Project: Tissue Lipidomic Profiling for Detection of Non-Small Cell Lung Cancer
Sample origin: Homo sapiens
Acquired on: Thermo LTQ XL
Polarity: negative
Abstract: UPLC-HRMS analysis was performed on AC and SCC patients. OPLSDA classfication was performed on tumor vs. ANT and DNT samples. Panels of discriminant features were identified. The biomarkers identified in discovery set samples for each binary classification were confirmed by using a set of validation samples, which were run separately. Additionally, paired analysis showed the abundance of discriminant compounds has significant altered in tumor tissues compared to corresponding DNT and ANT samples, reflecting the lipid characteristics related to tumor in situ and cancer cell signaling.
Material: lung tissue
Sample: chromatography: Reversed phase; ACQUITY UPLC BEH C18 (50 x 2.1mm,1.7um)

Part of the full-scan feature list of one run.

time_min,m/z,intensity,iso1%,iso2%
11.99,179.020,2.9e4,-,-
12.00,1179.781,2.4e5,40,-
12.00,794.612,2.3e5,47,13
12.00,180.858,6.2e4,-,-
12.00,295.064,5.1e4,-,-
12.00,831.632,4.2e4,-,-
12.00,173.045,3.5e4,-,-
12.00,909.647,3.1e4,-,-
12.00,677.544,2.7e4,-,-
12.02,118.039,3.6e4,-,-
12.02,199.096,2.9e4,-,-
12.04,178.858,5.1e4,-,-
12.04,149.982,3.0e4,-,-
12.04,167.035,2.7e4,-,-
12.06,1178.777,3.6e5,-,-
12.06,1168.748,5.6e4,-,-
12.06,162.030,3.5e4,-,-
12.08,215.019,6.0e4,-,-
12.08,762.943,3.1e4,-,-
12.08,728.628,3.0e4,-,-
12.10,864.653,6.7e4,-,-
12.10,143.035,3.1e4,-,-
12.12,249.977,1.6e5,-,-
12.12,235.925,1.1e5,-,-
12.12,814.640,3.5e4,-,-
12.12,407.168,3.4e4,-,-
12.12,1181.787,3.4e4,-,-
12.14,862.653,1.5e5,-,-
12.14,889.672,1.1e5,56,-
12.16,1170.751,3.7e4,-,-
12.16,690.580,2.8e4,-,-
12.18,872.683,1.5e5,-,-
12.18,758.567,9.4e4,42,-
12.18,940.669,7.8e4,67,-
12.18,768.594,5.4e4,57,-
12.18,823.604,4.8e4,-,-
12.18,180.004,4.3e4,-,-
12.18,169.050,3.7e4,-,-
12.18,865.656,3.4e4,-,-
12.18,186.030,2.7e4,-,-
12.20,796.546,1.3e5,41,-
12.20,789.967,8.5e4,100,-
12.20,622.577,4.8e4,-,-
12.22,1169.751,3.5e4,-,-
12.22,186.112,2.8e4,-,-
12.24,177.859,5.0e4,-,-
12.24,882.627,4.2e4,65,-
12.26,1152.762,1.8e5,67,28
12.26,863.656,9.0e4,-,-
12.26,822.600,8.0e4,-,-
12.26,224.802,5.3e4,-,-
12.26,219.008,2.8e4,-,-
12.26,136.050,2.8e4,-,-
12.28,810.952,6.6e4,75,-
12.28,112.981,4.1e4,-,-
12.32,960.529,4.9e4,-,-
12.32,857.606,4.0e4,-,-
12.32,677.544,2.9e4,-,-
12.32,285.206,2.9e4,-,-
12.34,183.066,2.8e4,-,-
12.36,846.667,3.6e4,-,-
12.36,173.117,3.0e4,-,-
12.36,811.955,2.9e4,-,-
12.38,762.565,2.9e4,-,-
12.40,797.965,7.7e4,71,-
12.40,140.010,4.6e4,-,-
12.40,170.018,2.7e4,-,-
12.42,121.003,3.8e5,-,-
12.42,959.523,6.2e4,129,-
12.44,778.964,6.6e4,-,-
12.44,149.045,3.5e4,-,-
12.44,800.581,3.0e4,-,-
12.46,973.643,3.4e4,-,-
12.46,674.609,2.8e4,-,-
12.48,1183.296,3.2e5,112,-
12.48,704.560,1.3e5,-,-
12.48,137.034,4.5e4,-,-
12.50,159.002,4.2e4,-,-
12.50,858.607,3.8e4,-,-
12.50,928.673,2.8e4,-,-
12.52,133.013,3.9e5,-,-
12.52,138.008,3.4e4,-,-
12.52,127.002,3.3e4,-,-
12.52,788.583,2.7e4,-,-
12.54,850.645,4.3e4,-,-
12.54,123.018,3.6e4,-,-
12.54,857.540,3.3e4,-,-
12.54,166.014,3.1e4,-,-
12.54,140.024,2.9e4,-,-
12.56,857.786,5.2e4,-,-
12.56,473.281,2.6e4,-,-
12.58,705.562,5.0e4,-,-
12.58,736.527,4.3e4,-,-
12.58,875.672,4.0e4,-,-
12.58,214.671,3.7e4,-,-
12.58,715.546,3.6e4,-,-
12.58,735.584,3.5e4,-,-
12.58,147.028,2.9e4,-,-
12.60,797.650,5.1e5,47,15
12.60,861.687,1.9e5,-,-
12.60,756.582,1.2e5,29,-
12.60,909.645,7.2e4,75,-
12.60,214.420,7.0e4,-,-
12.60,987.633,4.4e4,55,-
12.60,726.624,4.4e4,-,-
12.60,773.531,3.4e4,-,-
12.60,122.031,2.8e4,-,-
12.60,798.969,2.7e4,-,-
12.60,899.686,2.7e4,-,-
12.62,925.661,4.9e5,67,-
12.62,311.222,2.7e4,-,-
12.64,857.588,1.3e5,59,-
12.64,154.061,3.0e4,-,-
12.64,902.705,2.9e4,-,-
12.66,155.070,2.7e4,-,-
12.68,836.628,3.4e4,-,-
12.68,149.975,3.1e4,-,-
12.68,209.065,3.0e4,-,-
12.68,667.598,2.9e4,-,-
12.68,698.512,2.8e4,-,-
12.69,731.577,1.6e5,-,-
12.69,703.599,2.9e4,-,-
12.69,618.581,2.8e4,-,-
12.71,1016.725,1.7e5,60,20
12.71,906.633,1.0e5,-,-
12.71,171.065,5.4e4,-,-
12.71,139.013,5.2e4,-,-
12.71,172.050,3.2e4,-,-
12.71,769.557,3.0e4,-,-
12.71,189.029,2.8e4,-,-
12.73,861.641,7.8e4,-,-
12.73,223.133,3.4e4,-,-
12.73,709.568,3.4e4,-,-
12.73,592.565,2.9e4,-,-
12.75,180.972,8.9e4,-,-
12.75,149.034,2.7e4,-,-
12.77,899.646,1.8e5,52,-
12.77,773.643,3.1e4,-,-
12.79,835.624,8.7e4,-,-
12.79,149.023,4.0e4,-,-
12.81,855.594,3.8e4,-,-
12.81,215.091,3.4e4,-,-
12.81,122.031,2.8e4,-,-
12.83,178.976,2.8e5,-,-
12.83,628.543,1.8e5,51,38
12.83,708.566,1.2e5,-,-
12.83,772.638,8.4e4,-,-
12.83,166.024,4.0e4,-,-
12.83,167.035,3.2e4,-,-
12.83,170.035,2.8e4,-,-
12.83,441.283,2.6e4,-,-
12.85,870.666,1.2e5,-,-
12.85,1170.289,5.1e4,-,-
12.85,822.634,3.1e4,-,-
12.85,144.990,3.0e4,-,-
12.87,135.030,2.3e5,-,-
12.87,256.954,6.0e4,-,-
12.87,990.709,5.7e4,-,-
12.87,201.112,4.5e4,-,-
12.87,907.637,4.1e4,-,-
12.87,677.583,3.8e4,-,-
12.87,118.991,3.6e4,-,-
12.87,117.054,3.1e4,-,-
12.87,193.034,2.7e4,-,-
12.87,938.654,2.7e4,-,-
12.89,169.086,4.9e4,-,-
12.89,138.008,3.5e4,-,-
12.89,207.975,3.5e4,-,-
12.91,285.206,3.3e4,-,-
12.91,259.118,3.2e4,-,-
12.91,156.055,3.1e4,-,-
12.91,901.655,3.0e4,-,-
12.91,110.023,3.0e4,-,-
12.93,249.977,2.3e5,-,-
12.93,235.925,1.2e5,-,-
12.93,730.616,1.0e5,38,-
12.93,210.883,5.6e4,-,-
12.93,127.038,3.8e4,-,-
12.93,887.655,3.3e4,-,-
12.93,631.543,3.1e4,-,-
12.93,166.014,3.1e4,-,-
12.93,136.050,2.9e4,-,-
12.95,644.597,1.7e5,-,-
12.95,762.626,5.8e4,-,-
12.95,218.010,4.4e4,-,-
12.95,127.013,3.9e4,-,-
12.95,991.712,3.4e4,-,-
12.95,106.039,3.2e4,-,-
12.95,219.008,3.2e4,-,-
12.95,229.143,2.8e4,-,-
12.97,683.575,2.0e5,-,-
12.97,758.519,4.2e4,-,-
12.97,122.006,3.8e4,-,-
12.99,765.605,4.5e4,-,-
12.99,133.039,4.1e4,-,-
12.99,186.030,3.6e4,-,-
12.99,153.029,3.5e4,-,-
12.99,167.008,3.5e4,-,-
13.01,732.611,4.8e4,-,-
13.03,729.612,1.9e5,-,-
